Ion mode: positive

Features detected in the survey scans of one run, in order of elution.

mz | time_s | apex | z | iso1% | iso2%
203.975 | 98 | 2.0e0 | - | - | -
396.034 | 99 | 8.7e0 | - | - | -
149.955 | 99 | 3.0e0 | - | - | -
139.005 | 100 | 1.2e1 | - | - | -
129.025 | 100 | 1.1e1 | - | - | -
203.975 | 100 | 2.0e0 | - | - | -
127.041 | 100 | 8.4e0 | - | - | -
160.120 | 100 | 5.1e0 | - | - | -
102.087 | 101 | 6.2e0 | - | - | -
568.145 | 101 | 3.0e0 | - | - | -
202.952 | 101 | 8.8e0 | - | - | -
115.970 | 101 | 6.1e0 | - | - | -
139.963 | 102 | 1.2e1 | - | - | -
149.957 | 102 | 3.0e0 | - | - | -
186.961 | 102 | 2.3e1 | - | - | -
121.066 | 102 | 1.0e1 | - | - | -
142.961 | 103 | 7.1e0 | - | - | -
556.160 | 103 | 6.1e0 | - | - | -
148.061 | 104 | 9.1e0 | - | - | -
139.015 | 104 | 8.1e0 | - | - | -
102.056 | 104 | 2.0e0 | - | - | -
645.159 | 104 | 5.9e0 | - | - | -
263.868 | 104 | 3.0e0 | - | - | -
345.030 | 104 | 2.0e0 | - | - | -
104.106 | 105 | 7.6e0 | - | - | -
118.945 | 105 | 5.1e0 | - | - | -
212.053 | 105 | 4.1e0 | - | - | -
143.957 | 106 | 2.3e1 | - | - | -
111.021 | 106 | 5.1e0 | - | - | -
140.960 | 106 | 3.2e0 | - | - | -
261.073 | 106 | 3.0e0 | - | - | -
147.090 | 107 | 2.0e0 | - | - | -
186.959 | 107 | 2.6e1 | - | - | -
172.061 | 108 | 9.1e0 | - | - | -
643.173 | 109 | 2.9e1 | - | - | -
182.963 | 109 | 1.1e1 | - | - | -
145.932 | 109 | 2.1e1 | - | - | -
128.030 | 109 | 4.1e0 | - | - | -
154.977 | 110 | 8.8e0 | - | - | -
182.990 | 110 | 4.1e0 | - | - | -
158.007 | 110 | 7.1e0 | - | - | -
116.074 | 110 | 4.1e0 | - | - | -
155.007 | 111 | 5.1e0 | - | - | -
335.973 | 111 | 3.0e0 | - | - | -
119.051 | 112 | 2.9e1 | - | - | -
115.966 | 112 | 9.1e0 | - | - | -
298.572 | 113 | 2.7e1 | - | - | -
485.137 | 113 | 2.2e1 | - | - | -
219.138 | 113 | 2.0e1 | - | - | -
203.051 | 113 | 3.0e0 | - | - | -
289.004 | 114 | 4.1e0 | - | - | -
102.091 | 114 | 8.1e0 | - | - | -
385.109 | 114 | 3.6e0 | - | - | -
260.162 | 115 | 1.5e1 | - | - | -
117.932 | 115 | 7.1e0 | - | - | -
179.064 | 115 | 5.1e0 | - | - | -
112.017 | 115 | 5.1e0 | - | - | -
143.962 | 115 | 1.8e1 | - | - | -
142.050 | 116 | 1.9e1 | - | - | -
112.962 | 117 | 1.2e1 | - | - | -
139.965 | 117 | 5.6e0 | - | - | -
139.993 | 117 | 6.1e0 | - | - | -
100.507 | 117 | 5.1e0 | - | - | -
186.961 | 118 | 2.2e1 | - | - | -
269.446 | 119 | 7.0e0 | - | - | -
112.965 | 120 | 6.1e0 | - | - | -
233.153 | 121 | 2.7e1 | - | - | -
147.041 | 121 | 2.0e0 | - | - | -
116.074 | 122 | 1.3e1 | - | - | -
158.007 | 123 | 8.9e0 | - | - | -
130.043 | 124 | 5.1e0 | - | - | -
276.156 | 124 | 2.0e0 | - | - | -
115.966 | 125 | 1.4e1 | - | - | -
171.155 | 125 | 4.1e0 | - | - | -
146.961 | 125 | 2.0e0 | - | - | -
268.105 | 125 | 2.8e1 | - | - | -
102.095 | 125 | 1.0e1 | - | - | -
303.884 | 125 | 5.1e0 | - | - | -
144.955 | 125 | 3.0e0 | - | - | -
261.147 | 126 | 2.2e1 | - | - | -
184.067 | 127 | 1.8e1 | - | - | -
114.971 | 127 | 1.4e1 | - | - | -
348.077 | 127 | 8.1e0 | - | - | -
112.963 | 128 | 9.1e0 | - | - | -
159.963 | 128 | 9.6e0 | - | - | -
126.968 | 128 | 5.1e0 | - | - | -
110.018 | 129 | 6.1e0 | - | - | -
202.948 | 129 | 4.1e0 | - | - | -
479.122 | 130 | 4.1e0 | - | - | -
124.956 | 131 | 3.0e0 | - | - | -
186.958 | 131 | 2.7e1 | - | - | -
155.003 | 131 | 1.3e1 | - | - | -
156.967 | 131 | 9.9e0 | - | - | -
137.968 | 131 | 4.1e0 | - | - | -
116.975 | 132 | 3.0e0 | - | - | -
158.003 | 133 | 1.3e1 | - | - | -
114.966 | 133 | 1.0e1 | - | - | -
172.004 | 133 | 5.1e0 | - | - | -
143.036 | 133 | 5.1e0 | - | - | -
163.939 | 133 | 3.0e0 | - | - | -
110.021 | 134 | 5.1e0 | - | - | -
204.058 | 134 | 2.0e0 | - | - | -
143.964 | 134 | 1.5e1 | - | - | -
145.937 | 135 | 1.6e1 | - | - | -
112.018 | 135 | 9.1e0 | - | - | -
142.968 | 135 | 5.1e0 | - | - | -
236.943 | 135 | 5.1e0 | - | - | -
178.137 | 136 | 2.0e0 | - | - | -
120.082 | 137 | 7.1e0 | - | - | -
109.030 | 138 | 7.6e0 | - | - | -
166.083 | 138 | 6.4e0 | - | - | -
490.141 | 138 | 4.3e0 | - | - | -
102.014 | 139 | 9.1e0 | - | - | -
171.987 | 139 | 6.1e0 | - | - | -
100.509 | 139 | 8.1e0 | - | - | -
111.518 | 139 | 4.1e0 | - | - | -
130.013 | 140 | 6.1e0 | - | - | -
115.968 | 140 | 1.5e1 | - | - | -
154.998 | 140 | 1.0e1 | - | - | -
241.887 | 142 | 1.0e1 | - | - | -
303.895 | 142 | 7.1e0 | - | - | -
143.961 | 143 | 1.6e1 | - | - | -
158.008 | 143 | 1.0e1 | - | - | -
303.895 | 143 | 7.1e0 | - | - | -
243.050 | 144 | 3.0e0 | - | - | -
166.094 | 145 | 6.1e0 | - | - | -
129.960 | 145 | 4.1e0 | - | - | -
111.987 | 145 | 1.3e1 | - | - | -
300.173 | 145 | 5.1e0 | - | - | -
117.938 | 146 | 1.0e1 | - | - | -
142.973 | 146 | 8.1e0 | - | - | -
215.145 | 146 | 6.1e0 | - | - | -
130.003 | 146 | 6.1e0 | - | - | -
321.110 | 146 | 5.1e0 | - | - | -
100.968 | 146 | 2.0e0 | - | - | -
111.023 | 147 | 2.1e1 | - | - | -
120.086 | 148 | 7.1e0 | - | - | -
375.193 | 149 | 5.1e0 | - | - | -
126.955 | 149 | 4.1e0 | - | - | -
288.201 | 150 | 6.4e0 | - | - | -
139.963 | 150 | 5.6e0 | - | - | -
137.986 | 150 | 2.0e0 | - | - | -
115.968 | 151 | 1.2e1 | - | - | -
275.902 | 151 | 6.1e0 | - | - | -
110.022 | 152 | 5.1e0 | - | - | -
112.961 | 153 | 8.1e0 | - | - | -
154.969 | 153 | 7.1e0 | - | - | -
130.010 | 153 | 3.0e0 | - | - | -
131.052 | 153 | 2.2e1 | - | - | -
208.941 | 154 | 3.0e0 | - | - | -
158.003 | 155 | 6.5e0 | - | - | -
111.520 | 155 | 4.1e0 | - | - | -
179.077 | 155 | 1.1e1 | - | - | -
111.019 | 156 | 2.5e1 | - | - | -
311.128 | 156 | 2.1e1 | - | - | -
114.972 | 156 | 1.5e1 | - | - | -
102.016 | 156 | 9.1e0 | - | - | -
435.175 | 156 | 9.1e0 | - | - | -
338.117 | 156 | 1.2e1 | - | - | -
126.961 | 156 | 5.1e0 | - | - | -
110.017 | 157 | 6.1e0 | - | - | -
141.010 | 157 | 3.0e0 | - | - | -
100.514 | 157 | 1.1e1 | - | - | -
259.898 | 158 | 3.0e0 | - | - | -
185.949 | 159 | 4.1e0 | - | - | -
203.143 | 159 | 2.3e1 | - | - | -
131.972 | 159 | 6.1e0 | - | - | -
169.976 | 160 | 1.0e1 | - | - | -
179.070 | 160 | 4.1e0 | - | - | -
142.976 | 161 | 6.7e0 | - | - | -
111.022 | 161 | 2.5e1 | - | - | -
149.028 | 161 | 4.1e0 | - | - | -
102.023 | 162 | 6.1e0 | - | - | -
140.966 | 162 | 4.1e0 | - | - | -
308.094 | 163 | 2.7e1 | - | - | -
505.213 | 164 | 9.1e0 | - | - | -
113.024 | 164 | 3.0e0 | - | - | -
156.966 | 165 | 1.2e1 | - | - | -
111.517 | 165 | 4.1e0 | - | - | -
280.126 | 165 | 3.0e0 | - | - | -
115.968 | 166 | 1.7e1 | - | - | -
145.934 | 166 | 1.7e1 | - | - | -
182.960 | 166 | 8.1e0 | - | - | -
129.039 | 166 | 3.0e0 | - | - | -
187.975 | 166 | 4.1e0 | - | - | -
172.962 | 166 | 2.0e0 | - | - | -
143.043 | 166 | 2.0e0 | - | - | -
404.156 | 167 | 3.2e1 | - | - | -
112.513 | 167 | 3.0e0 | - | - | -
186.959 | 168 | 3.4e1 | - | - | -
100.507 | 169 | 1.1e1 | - | - | -
112.965 | 170 | 1.4e1 | - | - | -
159.981 | 170 | 7.1e0 | - | - | -
113.020 | 170 | 3.0e0 | - | - | -
111.985 | 171 | 1.2e1 | - | - | -
208.944 | 171 | 5.1e0 | - | - | -
110.019 | 173 | 9.1e0 | - | - | -
143.115 | 173 | 8.1e0 | - | - | -
102.093 | 173 | 9.1e0 | - | - | -
157.084 | 174 | 6.1e0 | - | - | -
